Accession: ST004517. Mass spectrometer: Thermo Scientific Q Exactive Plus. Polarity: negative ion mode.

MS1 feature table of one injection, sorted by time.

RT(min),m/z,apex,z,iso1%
13.02,232.9316,1.3e5,-,-
13.02,796.5577,1.2e5,-,-
13.02,797.4553,1.1e5,-,-
13.02,505.3540,1.0e5,-,-
13.02,118.9269,9.9e4,-,-
13.04,656.1668,7.0e5,1,26
13.04,537.2164,4.7e5,1,31
13.04,469.1080,3.7e5,-,-
13.04,132.8679,3.2e5,-,-
13.04,634.1460,3.0e5,-,-
13.04,476.2642,2.3e5,-,-
13.04,521.3686,1.1e5,-,-
13.04,449.2434,9.8e4,-,-
13.05,146.9661,6.2e5,-,-
13.05,455.2420,5.4e5,1,21
13.05,527.3055,3.8e5,1,34
13.05,498.2834,3.4e5,1,39
13.05,527.2610,2.9e5,1,21
13.05,513.2900,1.8e5,1,30
13.05,685.5055,1.7e5,-,-
13.05,478.2581,1.6e5,-,-
13.05,551.1275,1.2e5,-,-
13.06,538.3545,4.9e5,1,46
13.06,737.1583,1.8e5,-,-
13.06,269.2127,1.6e5,-,-
13.06,361.2002,1.0e5,-,-
13.08,520.2685,5.7e5,1,24
13.08,707.5469,3.0e5,-,-
13.08,763.1737,1.6e5,1,26
13.08,434.2684,1.4e5,-,-
13.08,569.3122,1.2e5,-,-
13.08,555.3000,1.1e6,1,30
13.08,383.2420,7.6e5,-,-
13.08,592.1540,5.2e5,-,-
13.08,409.3439,4.7e5,1,27
13.08,378.2501,4.4e5,1,19
13.08,635.1262,2.6e5,1,21
13.08,351.2311,2.5e5,-,-
13.08,422.2531,2.4e5,-,-
13.08,570.1336,2.2e5,-,-
13.08,787.4202,2.0e5,1,34
13.08,559.3129,1.8e5,-,-
13.08,603.3416,1.3e5,1,39
13.08,467.3377,1.2e5,-,-
13.08,522.3546,1.1e5,-,-
13.08,632.3183,1.1e5,-,-
13.10,781.5843,9.5e5,1,50
13.10,681.1680,6.7e5,1,24
13.10,801.5524,6.6e5,-,-
13.10,705.5309,3.7e5,-,-
13.10,720.1792,3.0e5,1,32
13.10,313.0789,2.9e5,-,-
13.10,803.5663,2.8e5,1,50
13.10,535.2009,2.8e5,-,-
13.10,229.1447,1.5e5,-,-
13.10,515.3051,1.2e5,-,-
13.10,363.2546,1.2e5,-,-
13.11,452.2654,4.7e5,1,32
13.11,925.6413,3.5e5,1,55
13.11,273.1533,2.9e5,-,-
13.11,425.2466,1.9e5,-,-
13.11,525.2450,1.7e5,-,-
13.11,519.1306,1.4e5,-,-
13.11,419.2803,1.2e5,-,-
13.12,572.1315,8.3e5,1,20
13.12,550.1108,5.2e5,-,-
13.12,538.3092,2.6e5,-,-
13.12,457.2809,2.2e5,-,-
13.12,444.3330,1.7e5,-,-
13.12,801.1941,1.3e5,-,-
13.12,324.1640,1.1e5,-,-
13.13,603.2977,5.3e5,1,35
13.13,577.1354,1.6e5,-,-
13.15,479.3381,8.6e5,1,34
13.15,642.3085,2.4e5,1,37
13.15,699.3805,1.8e5,1,37
13.15,620.3260,1.6e5,1,39
13.15,699.1380,1.5e5,1,20
13.15,620.2886,9.8e4,1,37
13.16,415.2817,6.8e5,1,24
13.16,392.2632,4.2e5,-,-
13.16,631.3853,2.5e5,1,48
13.16,229.1812,1.8e5,-,-
13.16,443.3492,1.7e5,-,-
13.16,577.3746,1.6e5,1,41
13.16,317.2124,1.5e5,-,-
13.16,433.3324,1.4e5,1,32
13.17,617.1554,1.1e6,1,23
13.17,656.1666,5.1e5,1,21
13.17,575.1197,5.1e5,-,-
13.17,452.2786,5.0e5,-,-
13.17,422.2680,3.5e5,1,24
13.17,634.1459,3.2e5,1,22
13.17,496.2679,2.9e5,1,29
13.17,258.9162,1.4e5,-,-
13.17,784.2142,1.3e5,-,-
13.17,509.2968,1.1e5,-,-
13.17,437.2685,1.0e5,-,-
13.19,636.1438,1.0e6,1,24
13.19,190.9287,7.4e5,1,4
13.19,614.1231,5.1e5,-,-
13.19,146.9388,4.2e5,-,-
13.19,185.9497,2.1e5,-,-
13.19,333.1357,1.7e5,1,16
13.19,277.1448,1.4e5,-,-
13.19,559.3122,1.2e5,-,-
13.19,665.1201,1.2e5,-,-
13.19,372.1467,1.1e5,-,-
13.21,520.3648,5.1e5,1,33
13.21,540.3309,4.1e5,-,-
13.21,241.1812,3.0e5,-,-
13.21,447.3120,2.7e5,1,32
13.21,498.3431,1.3e5,-,-
13.21,595.2895,1.0e5,-,-
13.21,763.1722,9.7e4,-,-
13.21,470.3489,9.7e4,-,-
13.22,347.2231,4.3e5,-,-
13.22,464.1601,3.6e5,1,27
13.22,425.1492,1.9e5,1,23
13.22,361.1332,1.4e5,-,-
13.22,809.2170,1.3e5,-,-
13.22,407.1388,1.0e5,-,-
13.23,681.1681,8.2e5,1,23
13.23,720.1792,3.9e5,1,25
13.23,517.3153,3.2e5,1,31
13.23,534.3441,2.6e5,-,-
13.23,698.1587,2.3e5,1,18
13.23,556.3252,9.6e4,-,-
13.24,313.2389,4.2e5,1,17
13.24,419.2807,3.6e5,1,27
13.24,527.3053,3.0e5,1,29
13.24,311.2232,2.4e5,1,22
13.24,423.2969,1.2e5,-,-
13.24,326.9036,1.0e5,-,-
13.26,297.1533,9.3e5,1,16
13.26,700.1566,6.8e5,1,27
13.26,541.3204,3.5e5,1,36
13.26,678.1358,3.5e5,-,-
13.26,699.3813,3.0e5,1,37
13.26,270.2080,3.0e5,1,14
13.26,577.3754,1.0e5,-,-
13.27,291.1970,4.7e5,1,18
13.27,363.2158,1.5e5,-,-
13.28,745.1810,4.0e5,1,27
13.28,784.2147,2.1e5,1,31
13.28,341.2701,1.6e5,1,20
13.28,550.1112,1.4e5,-,-
13.28,762.1932,1.3e5,1,20
13.28,356.2811,1.3e5,-,-
13.28,343.2282,1.2e5,-,-
13.29,439.2471,2.4e5,-,-
13.29,497.2946,1.7e5,1,26
13.30,520.2663,4.3e5,1,23
13.30,559.2771,1.6e5,1,26
13.30,759.5336,1.1e5,1,49
13.30,561.3278,9.4e4,-,-
13.31,725.1583,8.4e5,1,23
13.31,391.2259,6.4e5,1,21
13.31,764.1916,3.8e5,1,25
13.31,742.1486,1.8e5,-,-
13.31,518.3490,9.5e4,1,36
13.32,479.3382,8.9e5,1,33
13.32,339.2155,7.5e5,1,19
13.32,809.2167,2.8e5,1,28
13.32,572.1318,2.4e5,1,23
13.32,407.2031,1.4e5,-,-
13.32,766.5827,1.3e5,-,-
13.32,371.1530,1.3e5,-,-
13.32,317.2335,9.4e4,-,-
13.34,614.1231,4.7e5,1,19
13.34,579.3418,3.6e5,1,30
13.34,608.3185,3.5e5,1,28
13.34,446.2912,2.4e5,1,29
13.34,848.2534,1.2e5,1,31
13.34,587.1043,9.8e4,-,-
13.34,636.1438,1.0e6,1,22
13.34,465.3223,3.1e5,1,26
13.34,790.5836,1.5e5,-,-
13.34,571.2894,1.0e5,1,23
13.34,613.3804,1.0e5,-,-
13.36,363.2156,9.0e5,1,20
13.36,789.1934,3.2e5,1,28
13.36,341.2335,2.4e5,-,-
13.36,267.1968,2.3e5,1,17
13.36,828.2054,2.0e5,1,29
13.36,431.2030,1.8e5,-,-
13.36,402.2265,1.6e5,-,-
13.36,395.1529,1.4e5,-,-
13.36,380.2444,1.2e5,-,-
13.37,471.3480,3.2e5,1,31
13.37,313.2388,3.0e5,1,21
13.37,517.3540,2.5e5,-,-
13.37,873.2565,1.2e5,1,31
13.38,633.4013,1.5e5,1,48
13.38,539.3371,1.3e5,-,-
13.38,520.3644,1.2e5,-,-
13.39,678.1359,7.1e5,1,24
13.39,311.2233,1.5e5,1,25
13.39,651.1171,1.4e5,1,23
13.39,853.2327,1.3e5,1,31
13.39,729.1332,1.1e5,1,26
13.39,588.1301,1.0e5,-,-
13.39,571.1398,9.5e4,-,-
13.40,581.0142,1.4e5,-,-
13.40,429.2975,3.6e5,1,23
13.40,221.1551,2.9e5,-,-
13.40,411.3597,2.4e5,1,33
13.40,463.3435,1.0e5,1,38
13.40,509.3482,9.8e4,1,23
13.42,439.2471,2.8e5,1,21
13.43,725.3972,2.5e5,1,38
13.43,405.2263,2.3e5,1,23
13.44,635.1524,6.9e5,1,21
13.44,101.9809,5.0e5,-,-
13.44,674.1635,3.4e5,1,23
13.44,742.1485,3.3e5,1,29
13.44,561.3283,1.5e5,-,-
13.44,485.1162,1.4e5,1,32
13.44,345.2438,1.3e5,-,-
13.44,652.1428,1.2e5,-,-
13.46,124.0017,1.0e6,1,3
13.46,764.1913,9.8e5,1,27
13.46,621.1253,6.0e5,-,-
13.46,191.0076,4.7e5,1,7
13.46,471.3482,4.6e5,1,31
13.46,517.3540,2.6e5,1,34
13.46,539.3366,1.9e5,-,-
13.46,80.0118,1.2e5,-,-
13.46,793.1687,9.7e4,-,-
13.46,715.1294,9.6e4,-,-
13.47,478.2943,3.5e5,1,29
13.47,745.1810,1.7e5,-,-
13.47,269.2126,1.6e5,-,-
13.47,361.2388,1.1e5,-,-
13.48,699.1646,5.5e5,-,-
13.48,738.1757,3.9e5,1,27
13.48,303.2179,2.9e5,-,-
13.48,716.1556,1.6e5,-,-
13.50,789.1934,1.0e6,1,26
13.50,828.2056,5.7e5,1,29
13.50,499.3103,5.1e5,1,31
13.50,247.1706,4.8e5,1,18
13.50,243.1967,3.2e5,1,15
13.50,806.1842,2.7e5,1,25
13.50,326.1798,1.4e5,-,-
13.50,571.4219,1.0e5,1,31
13.51,566.3467,5.3e5,1,30
13.51,347.2442,3.7e5,-,-
13.51,391.2706,2.9e5,1,22
13.51,479.3225,1.4e5,-,-
13.51,504.2713,1.3e5,-,-
13.51,809.2169,1.2e5,-,-
13.51,564.3732,9.5e4,1,34
13.52,481.3539,6.3e5,1,31
13.52,763.1996,4.4e5,-,-
13.52,802.2116,3.8e5,1,31
13.52,529.3021,1.9e5,1,32
13.52,780.1909,1.8e5,-,-
13.52,435.2969,1.8e5,-,-
13.52,639.3965,1.1e5,-,-
13.53,853.2327,5.2e5,1,32
13.53,892.2461,2.9e5,1,30
13.53,524.3363,2.4e5,1,27
13.53,870.2239,1.7e5,1,29
13.54,597.1332,4.1e5,1,19
13.54,537.3285,2.7e5,1,28
13.54,636.1439,9.9e4,1,27
13.56,561.3283,3.3e5,1,31
13.56,866.2511,2.9e5,1,29
13.56,827.2137,2.8e5,-,-
13.56,373.0454,2.1e5,-,-
13.56,307.1226,2.0e5,-,-
13.56,443.3130,1.7e5,-,-
13.56,404.3020,1.5e5,-,-
13.56,844.2296,1.4e5,-,-
13.56,934.2399,1.2e5,1,28
13.56,917.2487,3.6e5,1,33
13.56,526.3520,2.5e5,1,30
13.56,625.3443,2.4e5,1,28
13.56,276.1971,1.9e5,-,-
13.56,460.3071,1.8e5,1,32
13.56,956.2437,1.7e5,1,37
13.56,555.3333,1.1e5,-,-
13.58,343.2856,7.8e5,1,21
13.58,404.2420,1.9e5,-,-
13.58,397.1685,1.6e5,1,22
13.58,617.4764,1.1e5,-,-
13.59,661.1455,1.1e6,1,24
13.59,700.1563,4.0e5,1,27
13.59,433.2187,3.1e5,1,21
13.59,981.2461,2.3e5,1,36
13.59,891.2539,2.0e5,-,-
13.59,930.2673,2.0e5,1,31
13.59,541.3206,1.9e5,1,36
13.59,678.1357,1.8e5,-,-
13.59,382.2601,1.6e5,1,20
13.59,343.2494,1.5e5,1,16
13.59,472.2296,1.5e5,1,25
13.59,908.2456,1.3e5,-,-
13.59,333.2203,1.1e5,1,24
13.59,496.3105,1.0e5,1,35
13.60,84.0090,7.0e5,-,-
13.60,481.2997,5.6e5,1,29
13.60,328.2496,2.1e5,1,17
13.60,645.0266,1.7e5,1,20
13.60,168.9868,1.3e5,-,-
13.60,817.5774,1.1e5,1,36
13.61,538.1791,4.5e5,1,38
13.61,523.3645,2.4e5,1,35
13.61,435.1519,1.4e5,1,37
13.62,725.1582,1.1e6,1,26
13.62,764.1914,4.8e5,1,25
13.62,366.2653,3.5e5,1,20
13.62,742.1485,2.4e5,1,22
13.62,371.0663,1.2e5,-,-
13.62,284.2235,1.9e5,1,23
13.62,353.2314,1.7e5,-,-
13.62,643.3857,1.1e5,1,45
13.64,709.0393,1.3e5,1,21
13.64,789.1937,7.9e5,1,26
13.64,828.2059,4.2e5,1,33
13.64,505.3022,3.3e5,1,28
13.64,465.2864,2.6e5,-,-
13.64,806.1845,2.2e5,1,27
13.64,234.1503,2.0e5,1,17
13.64,466.2931,2.0e5,1,20
13.66,499.3104,5.5e5,1,26
13.68,571.2892,1.1e6,1,26
13.68,853.2327,4.5e5,1,29
13.68,892.2460,2.5e5,1,33
13.68,870.2238,1.6e5,1,27
13.68,271.2282,1.5e5,1,15
13.68,415.2318,1.0e5,1,23
13.69,917.2487,3.0e5,1,27
13.69,469.2268,2.9e5,1,28
13.69,934.2400,1.2e5,1,31
13.70,374.2914,2.5e5,1,22
13.70,956.2438,1.6e5,1,33
13.70,413.3024,1.2e5,1,24
13.70,554.3466,9.6e4,1,25
13.71,475.3279,2.9e5,1,23
13.71,593.3704,1.7e5,1,33
13.72,462.2991,3.9e5,1,24
13.72,553.3177,3.2e5,1,40
13.72,537.3284,2.9e5,1,30
13.72,981.2462,1.5e5,1,35
13.72,375.2543,1.3e5,-,-
13.72,347.2594,1.2e5,1,22
13.73,645.3259,2.0e5,1,31
13.75,165.0409,2.1e5,-,-
13.75,399.2542,1.0e5,1,25
13.75,269.2125,1.3e5,1,14
13.76,115.9207,8.5e5,-,-
13.76,151.9966,2.8e5,-,-
13.76,180.9734,2.2e5,-,-
13.76,248.9608,2.1e5,1,6
13.76,152.9782,2.1e5,-,-
13.76,287.9717,1.9e5,1,8
13.76,212.9374,1.7e5,-,-
13.76,219.9842,1.6e5,-,-
13.76,1045.2611,1.4e5,1,33
13.76,326.9826,1.2e5,-,-
13.76,173.9263,1.2e5,-,-
13.76,316.9478,1.1e5,-,-
13.76,258.9951,1.1e5,-,-
13.76,355.9588,1.0e5,1,10
13.76,1109.2551,9.9e4,1,32
13.77,551.3052,4.1e5,1,33
13.77,129.9758,1.1e5,-,-
13.78,295.2280,6.2e5,1,18
13.78,283.1707,1.0e5,-,-
13.80,124.0016,7.8e5,-,-
13.80,505.3021,9.3e4,-,-
13.81,675.4116,1.9e5,1,53
13.82,637.3959,4.9e5,1,41
13.82,524.3053,1.1e5,-,-
13.83,311.2018,1.1e6,1,22
13.83,317.2335,2.2e5,1,19
13.83,331.2314,2.2e5,1,20
13.83,400.1799,1.3e5,1,18
13.84,537.3284,4.2e5,1,30
13.84,361.2597,3.7e5,1,23
13.84,576.3390,1.7e5,1,31
13.85,84.9908,7.3e5,-,-
13.85,635.3802,1.6e5,1,35
13.85,493.3380,1.5e5,1,32
13.86,301.1663,6.3e5,1,12
13.86,405.2860,3.7e5,1,22
13.86,656.2511,3.5e5,1,53
13.86,337.1431,3.3e5,1,16
13.86,450.2993,2.7e5,1,23
13.86,449.3123,2.4e5,1,24
13.86,342.2652,2.0e5,1,19
13.86,593.3698,1.8e5,1,40
13.86,298.0060,1.4e5,-,-
13.87,249.1499,1.3e5,-,-
13.87,480.3097,1.2e5,-,-
13.88,442.2965,1.2e5,1,33
13.89,560.3593,1.6e5,1,31
13.89,543.3308,1.2e5,1,35
